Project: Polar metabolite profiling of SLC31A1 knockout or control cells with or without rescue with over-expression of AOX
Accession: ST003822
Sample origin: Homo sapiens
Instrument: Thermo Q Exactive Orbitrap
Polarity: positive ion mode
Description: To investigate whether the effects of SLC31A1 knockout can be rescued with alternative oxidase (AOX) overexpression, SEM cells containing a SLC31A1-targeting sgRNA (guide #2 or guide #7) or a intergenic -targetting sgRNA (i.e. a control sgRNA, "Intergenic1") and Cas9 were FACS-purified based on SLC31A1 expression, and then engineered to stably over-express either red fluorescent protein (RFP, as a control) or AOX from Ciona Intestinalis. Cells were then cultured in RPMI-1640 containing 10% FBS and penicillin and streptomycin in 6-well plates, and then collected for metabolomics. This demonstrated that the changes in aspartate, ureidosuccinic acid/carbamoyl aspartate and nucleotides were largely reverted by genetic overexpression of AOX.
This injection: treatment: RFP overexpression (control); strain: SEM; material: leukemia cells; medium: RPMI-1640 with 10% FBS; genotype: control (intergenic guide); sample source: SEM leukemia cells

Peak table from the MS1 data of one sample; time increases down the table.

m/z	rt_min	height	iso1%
294.118	6.80	7.1e4	-
479.186	6.80	7.1e4	-
784.952	6.80	6.9e4	-
306.118	6.80	6.4e4	-
287.087	6.80	6.0e4	-
246.097	6.80	4.8e4	-
368.999	6.80	4.5e4	-
198.087	6.80	3.8e4	-
276.071	6.83	3.4e5	13
189.087	6.83	3.3e5	-
192.050	6.83	2.8e5	-
305.086	6.83	2.7e5	-
317.086	6.83	2.6e5	-
436.141	6.83	2.6e5	-
256.093	6.83	2.5e5	-
188.092	6.83	2.4e5	-
191.103	6.83	2.2e5	-
358.123	6.83	2.1e5	-
277.055	6.83	2.0e5	-
194.048	6.83	2.0e5	-
315.070	6.83	1.5e5	-
187.108	6.83	1.5e5	-
171.076	6.83	1.3e5	-
433.107	6.83	1.2e5	-
124.063	6.83	1.1e5	-
559.996	6.83	1.1e5	-
305.097	6.83	9.7e4	-
205.118	6.83	9.5e4	-
205.082	6.83	8.8e4	-
361.123	6.83	8.8e4	-
293.086	6.83	7.5e4	-
183.076	6.83	7.4e4	-
359.107	6.83	7.4e4	-
379.086	6.83	7.1e4	-
311.037	6.83	7.1e4	-
344.096	6.83	7.1e4	-
164.092	6.83	6.9e4	-
413.140	6.83	6.9e4	-
266.087	6.83	6.3e4	-
160.024	6.83	6.3e4	-
